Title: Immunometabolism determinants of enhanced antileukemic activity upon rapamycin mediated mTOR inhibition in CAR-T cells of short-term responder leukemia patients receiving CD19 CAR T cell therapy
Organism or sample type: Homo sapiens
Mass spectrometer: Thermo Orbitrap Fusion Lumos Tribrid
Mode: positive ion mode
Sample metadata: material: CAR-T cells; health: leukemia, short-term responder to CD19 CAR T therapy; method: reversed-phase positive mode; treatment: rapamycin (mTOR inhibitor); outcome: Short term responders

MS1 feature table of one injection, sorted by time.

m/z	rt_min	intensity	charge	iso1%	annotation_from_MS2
166.0868	5.26	1.2e7	-	-
189.0716	5.26	9.4e6	1	10
167.0831	5.28	3.3e6	-	-
169.0934	5.28	2.5e6	1	14
116.9662	5.29	2.3e6	-	-
116.9662	5.35	2.4e6	-	-
139.9822	5.36	3.9e6	-	-
122.0874	5.37	9.3e6	-	-
371.1011	5.39	4.2e7	-	-
355.0699	5.39	9.6e6	1	27
141.9586	5.41	3.8e6	-	-
158.9613	5.49	4.9e6	-	-
139.9822	5.49	4.2e6	-	-
116.9662	5.51	2.8e6	-	-
141.9586	5.63	4.5e6	1	3
139.9822	5.63	3.7e6	-	-
116.9662	5.87	2.9e6	-	-
135.9454	5.87	2.5e6	-	-
116.9662	5.97	2.8e6	-	-
141.9586	6.01	3.8e6	-	-
135.9454	6.03	2.5e6	-	-
141.9586	6.19	3.9e6	-	-
135.9454	6.39	2.7e6	-	-
135.9454	6.90	2.9e6	-	-
163.9403	6.90	2.4e6	-	-
118.9426	7.04	2.4e6	1	2
297.0827	7.13	2.5e6	-	-
116.9662	7.35	3.3e6	-	-
372.1016	7.37	1.4e7	-	-
311.1320	7.37	6.7e6	1	16
223.0638	7.37	5.2e6	-	-
329.1424	7.38	1.2e7	-	-
373.0983	7.76	7.7e6	-	-
158.9613	8.00	5.3e6	-	-
141.9586	8.08	5.0e6	1	4
113.9637	8.08	2.1e6	-	-
139.9822	8.18	6.5e6	-	-
141.9586	8.24	4.0e6	-	-
158.9613	8.28	6.5e6	-	-
139.9822	8.37	6.7e6	1	2
113.9637	8.37	2.2e6	-	-
113.9637	8.42	2.1e6	-	-
158.9613	8.53	5.9e6	-	-
141.9586	8.53	2.3e6	-	-
158.9613	8.59	5.9e6	-	-
113.9637	8.59	2.2e6	1	3
122.0964	8.87	7.8e6	1	9	C8H12N+
139.9822	9.00	4.6e6	-	-
122.0964	9.03	6.6e6	1	9	C8H12N+
188.0707	9.12	3.1e6	1	13
205.0972	9.12	2.3e6	1	11	C11H13N2O2+
358.0748	9.13	9.4e6	-	-
359.0825	9.13	5.0e6	-	-
175.0673	9.13	4.7e6	-	-
343.1102	9.13	4.2e6	-	-
349.1273	9.13	3.7e6	-	-
367.0903	9.13	3.6e6	1	7
327.1327	9.13	2.3e6	1	14
495.1881	9.13	2.1e6	-	-
349.0799	9.13	2.1e6	1	6
135.0747	9.14	6.0e6	1	1
117.0642	9.14	4.8e6	-	-
106.0765	9.14	4.6e6	-	-
153.0853	9.14	3.3e6	-	-
248.0312	9.14	2.9e6	1	2
197.0492	9.14	2.5e6	-	-
195.1227	9.22	2.0e6	1	9
139.9822	9.25	3.8e6	-	-
113.9637	9.25	2.0e6	1	3
208.1161	9.47	2.1e6	-	-
144.9822	9.52	2.0e6	-	-
158.9613	9.53	5.1e6	-	-
239.1491	9.55	2.0e6	1	11	C10H23O6+
139.9822	9.58	2.7e6	-	-
144.9822	9.65	2.2e6	-	-
114.0913	9.66	4.9e6	1	9	C6H12NO+
139.9822	9.68	2.5e6	-	-
158.9613	9.79	5.0e6	-	-
130.1590	9.81	2.4e6	1	10
144.9822	9.83	2.8e6	-	-
344.2278	9.97	2.7e6	1	18	C14H30O8 [M+NH4]+
144.9822	10.00	2.8e6	-	-
388.2540	10.13	2.8e6	1	18	C16H34O9 [M+NH4]+
138.0913	10.25	3.2e6	-	-	C8H12NO+
432.2802	10.25	3.0e6	1	21
158.9613	10.36	4.6e6	-	-
476.3063	10.36	2.7e6	1	23
122.0964	10.43	5.0e6	-	-	C8H12N+
520.3326	10.47	2.3e6	1	27	C22H50NO12+
564.3587	10.56	2.2e6	1	29	C24H50O13 [M+NH4]+
144.9822	10.69	3.7e6	-	-
122.0964	10.86	5.7e6	-	-	C8H12N+
144.9822	10.86	4.8e6	-	-
200.1434	10.87	7.2e6	1	14
158.9613	10.98	4.3e6	-	-
158.9613	11.09	4.4e6	-	-
122.0964	11.14	6.2e6	-	-	C8H12N+
202.2165	11.21	3.7e6	1	14
158.9613	11.37	4.2e6	-	-
123.0804	11.46	2.0e6	-	-
123.0804	11.59	2.0e6	-	-
246.2428	11.74	2.7e6	1	14	C14H32NO2+
269.1568	11.74	2.4e6	1	15	C15H25O2S+
212.1645	11.82	3.7e6	1	16	C12H22NO2+
230.1752	11.82	2.6e6	1	13	C12H24NO3+
144.9822	11.85	5.3e6	-	-
200.1645	11.88	2.5e6	1	13
195.1380	12.17	2.6e6	1	14	C12H19O2+
226.1803	12.21	1.3e7	1	13
244.1908	12.21	8.4e6	1	13	C13H26NO3+
266.1727	12.21	3.3e6	1	14	C13H25NNaO3+
274.2741	12.34	1.2e7	1	18	C16H36NO2+
123.0804	12.34	4.1e6	-	-	C8H11O+
214.1801	12.35	6.9e6	1	14
290.2692	12.40	2.6e6	1	17	C16H36NO3+
122.0964	12.47	1.2e7	-	-	C8H12N+
144.9822	12.47	6.7e6	-	-
123.0804	12.49	4.1e6	-	-
385.1833	12.54	2.3e6	1	20
122.0964	12.57	1.2e7	-	-	C8H12N+
111.0202	12.58	2.5e6	-	-
111.0202	12.68	2.7e6	-	-
228.1960	12.77	1.4e7	1	13	C13H26NO2+
250.1778	12.77	3.3e6	1	13	C13H25NNaO2+
279.0933	12.79	4.1e7	1	20
269.2112	12.81	4.7e6	1	18
309.2048	12.81	2.4e6	1	19	C18H29O4+
255.1775	12.86	8.7e6	-	-
122.0964	12.87	1.3e7	-	-	C8H12N+
240.1959	12.87	4.6e6	-	-
223.0638	12.89	4.2e6	-	-
255.1591	12.89	2.3e6	1	16
158.1540	12.90	2.2e7	1	11	C9H20NO+
257.1931	12.91	4.3e6	1	14
122.0964	13.03	1.4e7	-	-	C8H12N+
172.1696	13.03	5.9e6	1	9
387.1802	13.04	8.3e6	1	23	C22H27O6+
404.2068	13.04	3.0e6	1	21	C22H30NO6+
111.0202	13.06	3.1e6	-	-
307.1886	13.07	2.0e6	1	23
267.1955	13.09	4.7e6	1	18	C16H27O3+
123.0804	13.15	5.1e6	-	-	C8H11O+
209.1536	13.18	3.4e6	1	16	C13H21O2+
122.0964	13.19	1.6e7	-	-	C8H12N+
376.2593	13.22	8.9e7	1	23
393.2860	13.22	3.3e7	1	21	C21H37N4O3+
421.3173	13.22	5.8e6	1	27
398.2411	13.23	4.7e6	1	22
415.2116	13.23	4.6e6	1	27
237.1851	13.24	2.4e6	1	17	C15H25O2+
311.1855	13.25	5.3e6	1	17	C17H27O5+
254.2115	13.25	2.9e6	1	17	C15H28NO2+
327.0082	13.27	2.3e6	-	-
329.0052	13.27	2.1e6	-	-
122.0964	13.29	1.7e7	-	-	C8H12N+
123.0804	13.32	5.4e6	-	-	C8H11O+
122.0964	13.38	1.8e7	-	-	C8H12N+
122.0964	13.42	1.8e7	-	-	C8H12N+
111.0202	13.43	4.0e6	-	-
415.2115	13.46	7.0e7	1	26
387.1931	13.46	4.1e7	1	20
432.2380	13.46	2.3e7	1	26
437.1933	13.46	1.2e7	1	26
460.2693	13.46	7.9e6	1	29
119.0855	13.46	5.0e6	1	8
409.1752	13.46	4.6e6	1	20
331.1305	13.46	2.7e6	1	16
404.2198	13.46	2.5e6	1	27
297.2426	13.46	2.2e6	1	22	C18H33O3+
281.1381	13.47	2.4e6	1	17	C15H21O5+
227.2007	13.63	2.9e6	1	17	C14H27O2+
611.1570	13.65	3.4e6	1	26
628.1838	13.66	2.4e6	1	36
123.0804	13.67	6.1e6	-	-	C8H11O+
437.1936	13.68	6.0e6	1	30
430.3891	13.68	2.0e6	1	26	C25H52NO4+
415.2117	13.69	2.1e7	1	27
432.2381	13.69	3.1e6	1	29
295.2270	13.71	3.6e6	1	21	C18H31O3+
354.2850	13.82	6.8e7	1	19	C17H40NO6+
359.2404	13.82	3.4e6	-	-
200.2009	13.88	1.8e7	1	14	C12H26NO+
664.3459	13.88	3.5e6	1	40
310.2591	13.89	3.5e6	1	14	C15H36NO5+
369.3515	13.89	2.4e6	-	-	C27H45+
241.1984	13.90	6.4e6	-	-
477.1802	13.90	6.3e6	1	23
223.0639	13.90	2.8e6	-	-
297.0828	13.90	2.2e6	1	17
219.1956	13.93	6.7e6	1	12
236.2222	13.94	2.1e6	-	-
123.0804	13.98	6.9e6	-	-	C8H11O+
458.4205	14.01	4.4e6	1	30	C27H56NO4+
526.2927	14.02	9.2e6	1	29	C27H45NO7P+
502.2930	14.08	2.7e7	1	27
361.2738	14.08	4.7e6	1	22	C23H37O3+
297.2427	14.11	3.6e6	1	25	C18H33O3+
279.2319	14.11	2.2e6	1	16	C18H31O2+
200.2009	14.15	2.4e6	1	14	C12H26NO+
123.0997	14.19	2.8e6	-	-
271.2268	14.19	2.1e6	1	21	C16H31O3+
528.3085	14.21	8.2e6	1	30	C27H47NO7P+
235.1695	14.22	3.5e6	1	17
139.9879	14.23	3.8e6	-	-
123.0997	14.29	3.0e6	-	-
554.2877	14.29	2.2e6	1	22
530.2878	14.37	6.5e6	1	32	C26H45NO8P+
113.9636	14.40	2.4e6	-	-
123.0804	14.42	7.6e6	-	-	C8H11O+
544.3401	14.42	2.9e6	1	32
528.3082	14.42	2.2e6	-	-
368.4250	14.43	2.4e6	1	32
399.2507	14.45	9.9e6	1	20	C18H40O7P+
556.3034	14.50	2.0e6	1	36
269.2477	14.51	3.8e6	1	20
372.3472	14.53	2.6e6	1	21	C22H46NO3+
279.1590	14.55	2.2e6	1	19
149.0233	14.55	2.0e6	-	-
783.5726	14.56	4.4e6	-	-
123.0997	14.56	3.8e6	-	-
297.0827	14.59	3.0e6	-	-
223.0639	14.59	2.5e6	-	-
389.1119	14.59	2.3e6	1	23
530.3242	14.63	5.4e6	1	29	LPE 22:4, C27H48NO7P [M+H]+
480.3087	14.63	2.1e6	1	28	LPE 18:1, C23H46NO7P [M+H]+
111.0202	14.66	9.4e6	-	-
112.0179	14.66	3.9e6	-	-
703.5749	14.66	3.4e6	1	50
782.5692	14.68	9.2e6	-	-
123.0804	14.68	8.4e6	-	-	C8H11O+
355.2844	14.69	2.7e6	1	18	C21H39O4+
337.2738	14.69	2.3e6	-	-	C21H37O3+
268.0825	14.71	1.4e7	1	13
139.9879	14.80	4.4e6	-	-
339.2893	14.84	5.6e6	1	23	C21H39O3+
321.2790	14.84	2.3e6	-	-	C21H37O2+
338.3419	14.85	4.4e6	-	-
228.2324	14.91	7.4e6	1	17	C14H30NO+
769.5569	14.92	2.2e6	-	-
756.5538	14.92	2.1e6	-	-	C42H78NO8P [M+H]+
807.5725	14.93	3.8e6	-	-
268.2456	14.97	5.4e6	-	-
644.4948	14.97	2.8e6	1	37
806.5693	14.99	6.9e6	-	-	C46H81NO8P+
600.4686	14.99	4.2e6	1	35
768.5537	15.00	4.5e6	-	-
556.4420	15.01	5.2e6	1	34
808.5810	15.01	2.1e6	1	45
123.0803	15.02	1.1e7	-	-	C8H11O+
512.4157	15.02	5.5e6	1	28	C26H58NO8+
228.2324	15.03	6.7e6	-	-	C14H30NO+
468.3895	15.03	6.2e6	1	31	C24H54NO7+
123.0997	15.03	6.1e6	-	-
424.3635	15.05	4.2e6	1	30
380.3371	15.07	2.1e6	1	33
485.2900	15.08	2.7e6	1	30	C29H41O6+
654.3321	15.08	2.1e6	1	40
111.0202	15.16	8.5e6	-	-
463.1308	15.19	1.5e7	1	36
371.1012	15.19	1.4e7	1	32
223.0638	15.19	1.1e7	-	-
297.0827	15.19	1.0e7	1	19
480.1572	15.19	8.2e6	1	47
299.0620	15.19	5.9e6	1	17
248.0590	15.19	4.4e6	-	-
281.0510	15.19	3.5e6	-	-
322.0778	15.19	2.5e6	-	-
445.1201	15.20	7.6e6	1	36
355.0700	15.20	6.4e6	1	24
429.0889	15.22	2.7e6	1	32
665.4606	15.23	5.6e6	1	18
681.4838	15.23	3.9e6	1	28
607.3913	15.23	2.7e6	-	-
710.5182	15.23	2.0e6	-	-
702.2135	15.24	3.0e7	1	61
730.2450	15.24	2.2e6	-	-
311.2947	15.27	3.1e6	1	25
384.3472	15.28	2.1e6	-	-
746.5628	15.28	2.0e6	1	39
663.4539	15.29	4.9e7	1	49
708.5116	15.29	1.3e7	1	52
702.5365	15.29	3.5e6	1	37
680.4803	15.30	8.3e6	-	-
658.5104	15.30	4.9e6	1	39
637.3055	15.33	4.0e7	1	36
654.3322	15.33	1.2e7	1	38
614.4840	15.33	6.2e6	1	34
682.3633	15.33	3.2e6	1	52
570.4577	15.34	9.9e6	1	32	C29H64NO9+
526.4314	15.35	1.4e7	1	30	C27H60NO8+
482.4051	15.36	1.4e7	1	28
394.3527	15.38	5.8e6	1	29	C21H48NO5+
438.3791	15.39	1.0e7	1	32	C23H52NO6+
122.0996	15.39	2.6e6	-	-
350.3265	15.40	2.1e6	-	-
379.3206	15.41	2.3e6	1	28
387.3106	15.42	3.8e6	1	23
427.3033	15.42	3.0e6	1	26
630.1742	15.42	2.5e6	1	65
122.1006	15.42	2.2e6	-	-
139.9879	15.43	6.3e6	-	-
522.5972	15.43	2.8e6	1	40
139.9878	15.46	6.5e6	-	-
100.5099	15.47	3.4e6	-	-
141.9586	15.47	2.6e6	-	-
111.0202	15.48	1.4e7	-	-
112.0179	15.48	5.8e6	-	-
141.9833	15.48	2.6e6	-	-
381.3363	15.51	6.3e6	1	25	C24H45O3+
426.3945	15.51	2.2e6	1	31
850.2506	15.52	1.3e7	1	82
182.9852	15.52	3.4e6	-	-
700.3736	15.52	2.8e6	1	47
290.1601	15.52	2.6e6	-	-
363.3258	15.52	2.1e6	-	-
398.3629	15.52	2.0e6	1	28
683.3472	15.53	4.8e6	1	39
110.0200	15.53	3.1e6	-	-
728.4050	15.53	2.5e6	1	44
436.2542	15.59	2.2e6	-	-
409.2013	15.60	2.0e6	-	-
270.2792	15.61	9.3e6	1	15	C17H36NO+
998.2875	15.61	3.9e6	1	82
377.2293	15.61	2.1e6	-	-
380.2279	15.61	2.7e6	-	-
186.9811	15.61	2.2e6	-	-
153.0910	15.61	2.0e6	-	-
123.0803	15.62	1.3e7	-	-	C8H11O+
256.2635	15.62	7.9e6	1	18	C16H34NO+
672.5259	15.62	2.1e6	1	46
138.0913	15.63	2.6e7	-	-	C8H12NO+
137.0961	15.63	3.8e6	-	-	C9H13O+
179.1067	15.63	2.5e6	-	-	C11H15O2+
1001.2862	15.63	2.3e6	-	-
118.0651	15.63	2.2e6	-	-
628.4997	15.64	2.6e6	1	36
324.2018	15.64	2.2e6	-	-
584.4733	15.65	4.1e6	1	38
540.4470	15.67	5.1e6	1	33
235.1325	15.67	2.5e6	-	-
358.2440	15.68	2.3e6	-	-
144.9821	15.69	7.1e7	-	-
496.4206	15.69	7.5e6	1	30	C26H58NO7+
202.2165	15.69	3.7e6	-	-	C12H28NO+
121.9662	15.69	3.3e6	-	-
139.0753	15.69	2.6e6	-	-
452.3946	15.70	8.4e6	1	27
408.3685	15.72	4.6e6	1	34
554.1758	15.75	5.9e7	1	49
111.0202	15.75	9.8e6	-	-
537.1494	15.75	5.9e6	1	41
184.9856	15.75	5.8e6	-	-
445.1201	15.75	3.2e6	1	39
130.1590	15.75	2.5e6	-	-
559.1310	15.75	2.3e6	1	53
297.0828	15.75	2.0e6	-	-
371.1011	15.76	5.5e7	1	30
355.0699	15.76	2.4e7	1	28
223.0639	15.76	9.6e6	-	-
582.2073	15.76	6.4e6	1	48
248.0590	15.76	5.6e6	-	-
519.1388	15.76	4.2e6	1	54
299.0620	15.76	2.7e6	-	-
124.0868	15.77	5.1e7	-	-
550.6286	15.78	1.4e7	1	42
320.2069	15.80	2.6e6	-	-
404.2644	15.80	2.3e6	-	-
350.2174	15.80	2.0e6	-	-
647.4223	15.83	3.2e6	1	54
924.2694	15.91	1.0e7	1	93
683.3473	15.91	5.1e6	1	48
334.2225	15.94	2.2e6	-	-
704.1933	15.95	2.8e6	-	-
459.2658	15.95	2.5e6	1	34
353.3415	15.96	2.7e6	-	-
705.1937	15.96	2.3e6	-	-
306.1914	15.97	2.3e6	-	-
124.0868	15.98	3.9e7	-	-
392.2280	15.98	2.6e6	-	-
332.2069	15.98	2.3e6	-	-	C16H30NO6+
362.2174	15.99	2.8e6	-	-	C17H32NO7+
348.2017	15.99	2.0e6	-	-
146.9803	16.00	3.1e7	1	4
352.2330	16.00	4.3e6	-	-	C16H34NO7+
145.9855	16.00	3.1e6	-	-
376.2329	16.00	2.9e6	-	-	C18H34NO7+
408.2594	16.00	2.6e6	1	34
118.1226	16.00	2.5e6	-	-	C6H16NO+
103.9554	16.00	2.5e6	-	-
302.1965	16.00	2.4e6	-	-
392.2644	16.00	2.3e6	-	-
390.2488	16.00	2.0e6	-	-
348.2381	16.01	2.0e6	-	-
364.2331	16.03	4.5e6	-	-	C17H34NO7+
420.2594	16.04	2.4e6	-	-
183.1017	16.04	2.4e6	-	-
122.0964	16.05	1.4e8	1	9	C8H12N+
138.0913	16.05	2.8e7	-	-	C8H12NO+
360.2382	16.05	2.0e6	-	-
455.3346	16.06	4.3e6	1	36
